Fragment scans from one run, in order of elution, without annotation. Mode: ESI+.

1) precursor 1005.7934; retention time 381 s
1005.7913 140
1001.5435 74
1001.0305 50
936.4991 48
780.3870 50
743.3948 57
673.3107 74
545.2600 68
528.2383 70
500.2330 50
484.2816 72
477.2335 62
473.2054 69
399.1861 56
398.2142 85
380.1852 56
372.1483 86
371.2014 80
345.1451 143
314.1692 57
302.1712 270
242.1887 46
242.1514 76
230.1133 46
227.1738 60
216.0987 200
215.1404 52
214.1534 86
214.1188 63
202.1258 58
201.1240 474
174.1310 55
173.1296 999
143.0802 66
129.1000 97
86.0960 70

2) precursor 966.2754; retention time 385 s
966.2725 195
962.2719 52
962.0171 63
916.2454 56
915.9928 82
669.8402 59
586.2956 54
546.2649 56
545.2584 133
528.2284 74
527.2496 49
500.2381 50
485.2424 49
473.1972 83
427.2520 51
372.1552 110
371.2003 80
356.2155 64
353.1791 62
345.1420 130
342.2049 53
319.1618 53
302.1726 218
284.1627 63
258.1466 64
258.1106 54
244.0932 72
243.1319 64
242.1529 61
216.0978 156
215.1410 69
201.1237 528
173.1290 999
161.0898 53
129.1035 195
86.0964 167

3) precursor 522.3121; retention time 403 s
329.2361 68
328.2394 225
327.2360 999
310.2271 23
309.2254 34
280.2346 67
279.2319 299
261.2213 56
243.2087 23
229.1263 26
223.1701 25
217.0555 80
209.1521 26
196.0791 31
195.1382 35
195.0750 58
184.0731 246
171.1212 58
163.1104 26
159.1174 22
151.1481 39
149.1314 32
149.0942 30
145.0979 27
137.1322 36
135.1189 32
123.1165 48
123.0823 24
109.1007 44
107.0870 25
95.0859 62
93.0705 27
81.0703 43

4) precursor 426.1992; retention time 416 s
426.1998 999
408.1909 40
307.1941 137
272.9822 32
189.1613 24

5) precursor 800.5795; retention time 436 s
504.3371 50
503.3299 283
502.3277 999
445.2651 31
444.2569 148
443.2541 667
104.1063 26

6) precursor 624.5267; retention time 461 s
622.0292 999
558.0155 44
541.0095 20
540.0058 120
477.9887 47
475.9925 36
455.9881 28
393.9718 27
323.2539 28

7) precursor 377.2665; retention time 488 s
377.2696 619
122.0652 182
121.0645 999

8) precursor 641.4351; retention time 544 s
641.4358 999
447.3002 32

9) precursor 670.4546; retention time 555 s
670.4563 999
447.2982 32

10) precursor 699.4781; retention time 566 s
699.4772 999
329.2489 38

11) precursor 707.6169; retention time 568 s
705.6027 32
705.5120 37
704.5072 45
387.3475 56
386.3418 250
368.3195 110
367.3178 999
366.3025 29
365.3025 113
327.3424 30
326.3420 181
122.0954 23

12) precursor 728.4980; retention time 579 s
728.4953 999
184.0723 51

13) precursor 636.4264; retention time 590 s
636.4245 999
226.9524 32

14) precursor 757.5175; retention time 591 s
757.5187 999
636.4344 51
226.9544 49
184.0729 281

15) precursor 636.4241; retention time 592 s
636.4241 999
634.1516 16
438.2258 47
420.2133 21
396.2139 38
242.8473 16
184.8872 19

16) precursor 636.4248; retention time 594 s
636.4246 999
634.1566 13
438.2288 41
420.2147 15
397.2163 18
396.2117 41
226.9483 17
184.8880 15
158.9621 14

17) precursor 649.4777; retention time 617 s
649.4766 999
647.4826 195
646.5654 34
632.4679 27
563.4515 90
562.4423 111
435.2842 99
421.2663 42
417.2803 28
408.2523 26
407.2508 98
371.3397 31
342.7691 33
335.2193 26
320.2214 34
252.8692 31
174.9499 25
128.0309 31

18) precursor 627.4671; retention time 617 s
627.4608 999
624.0358 138
413.3069 55
291.1952 87
284.8129 65
280.2323 65
233.2226 67
184.8891 76
163.0701 65
145.0623 87
106.0508 55

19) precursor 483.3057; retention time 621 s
483.2991 62
481.2605 128
467.2901 85
466.2982 406
465.2925 999
184.8867 52

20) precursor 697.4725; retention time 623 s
697.4728 999
669.4695 87
668.4666 325
667.4603 485
559.4754 157
552.4427 61
425.2361 180
393.2491 41
371.2646 43
299.2579 44
287.1940 77
264.2687 77
226.9487 44
184.8876 67

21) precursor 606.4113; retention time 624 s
606.4132 999
604.5569 82
604.4714 75
603.5455 122
603.4414 68
352.2554 57
200.9509 133
184.8873 67

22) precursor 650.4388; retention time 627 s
650.4418 999
647.5071 58
607.4266 49
606.4066 143
438.2235 111
237.2198 71
184.8923 60

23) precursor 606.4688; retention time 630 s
606.4724 999
604.5510 32
603.5402 81
603.4542 84
603.4106 33
348.2457 103
337.2686 32
334.2402 45
200.9517 168

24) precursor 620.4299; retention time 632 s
620.4302 999
618.3947 18
559.0223 19
558.0185 94
540.0052 227
477.9892 85
475.9917 50
457.9795 22
455.9885 50
415.9711 33
413.9785 62
393.9698 49
351.9605 25
331.9504 21
291.9373 27
137.0704 44

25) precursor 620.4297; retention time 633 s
620.4297 999
559.0215 9
558.0129 54
541.0118 10
540.0062 125
477.9870 52
475.9935 19
457.9856 14
455.9904 14
415.9740 16
413.9797 18
393.9698 12
351.9604 12
329.9582 8
137.0668 16

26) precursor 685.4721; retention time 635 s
685.4734 999
657.4765 41
656.4648 222
655.4647 497
637.4536 20
623.4746 31
622.4335 37
621.4335 172
620.4287 599
601.4908 21
598.4410 24
547.4730 155
543.4338 20
541.4420 35
540.4324 47
521.4570 23
443.2489 87
414.2424 33
413.2411 207
381.2487 51
369.2515 42
359.2702 22
287.1954 65
286.2097 35
237.2231 29
164.0074 37

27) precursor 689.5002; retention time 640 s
689.5054 66
622.4308 132
621.4334 297
620.4303 999
548.4746 42
547.4706 95

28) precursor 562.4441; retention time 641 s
562.4435 999
560.5181 118
559.5175 220
320.2213 82
310.3100 57
158.9661 42
90.9776 49

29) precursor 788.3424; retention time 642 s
655.4891 26
623.4399 42
622.4338 148
621.4319 501
620.4274 999
226.9515 26

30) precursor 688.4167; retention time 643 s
622.4343 96
621.4317 381
620.4293 999
548.4813 50
547.4722 109

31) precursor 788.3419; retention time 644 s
732.4326 23
655.4738 22
623.4260 32
622.4228 130
621.4329 505
620.4290 999

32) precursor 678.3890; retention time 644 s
678.3915 29
676.5140 31
675.5344 45
660.4926 33
659.4915 82
622.4321 130
621.4301 405
620.4319 999
610.4481 106
609.4459 82
591.4755 111
590.4748 236
572.4641 40
436.2869 89
435.2824 316

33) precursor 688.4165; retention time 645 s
622.4365 88
621.4331 387
620.4299 999
548.4804 48
547.4702 117

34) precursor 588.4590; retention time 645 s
588.4596 999
346.2347 114

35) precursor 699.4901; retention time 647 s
699.4908 999
696.4709 12
672.4699 10
671.4842 37
670.4841 217
669.4767 441
651.4546 14
637.4968 15
612.4548 10
559.4760 10
555.4590 24
554.4555 44
458.2722 27
457.2628 60
428.2667 30
427.2551 139
409.2400 12
395.2627 21
373.2791 17
369.2523 17
312.2267 10
287.1960 66
286.2099 17
226.9521 11
223.0643 10
187.0471 12
120.0044 14

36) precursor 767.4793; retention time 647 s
765.5117 52
721.4750 105
701.4999 75
701.4658 42
700.4896 438
699.4908 999
670.4832 89
669.4823 329
620.4246 79
457.2617 53
146.9819 41

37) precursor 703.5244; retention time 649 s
703.5213 999
701.4893 47
700.4971 88
700.4296 57
670.4871 76
664.4491 49
636.4634 116
635.4468 54
620.4401 84
616.4913 105
560.4753 48
436.2855 49
435.2796 146

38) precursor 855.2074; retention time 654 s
855.2063 999
688.4195 31
622.4334 29
621.4290 80
620.4276 197
559.4304 36
447.1201 26
431.0935 34
430.0957 35
429.0982 26
373.0951 63
372.1044 67
371.1009 97
361.0263 65
360.0272 44
359.0288 84
358.0660 43
357.0694 187
356.0731 151
355.0655 135
341.0175 41
301.0574 68
300.0623 76
299.0622 62
286.0115 27
285.0135 55
281.0622 41
226.9503 32
225.0430 38
224.0639 42
223.0611 44
167.0555 48
149.0499 25

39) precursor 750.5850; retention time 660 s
750.5873 999
620.4315 22
598.4423 15

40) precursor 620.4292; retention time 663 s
620.4292 999
618.7403 125
618.4064 25
558.0161 97
540.0065 170
477.9876 73
475.9896 31
455.9908 36
393.9736 39
364.3070 28
363.2999 25
357.3153 23
351.9527 21
226.9537 21
115.0868 35

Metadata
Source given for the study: food metagenome
Acquired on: maXis
Method: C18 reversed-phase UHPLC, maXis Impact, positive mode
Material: turkey
Extract: ethanol
Data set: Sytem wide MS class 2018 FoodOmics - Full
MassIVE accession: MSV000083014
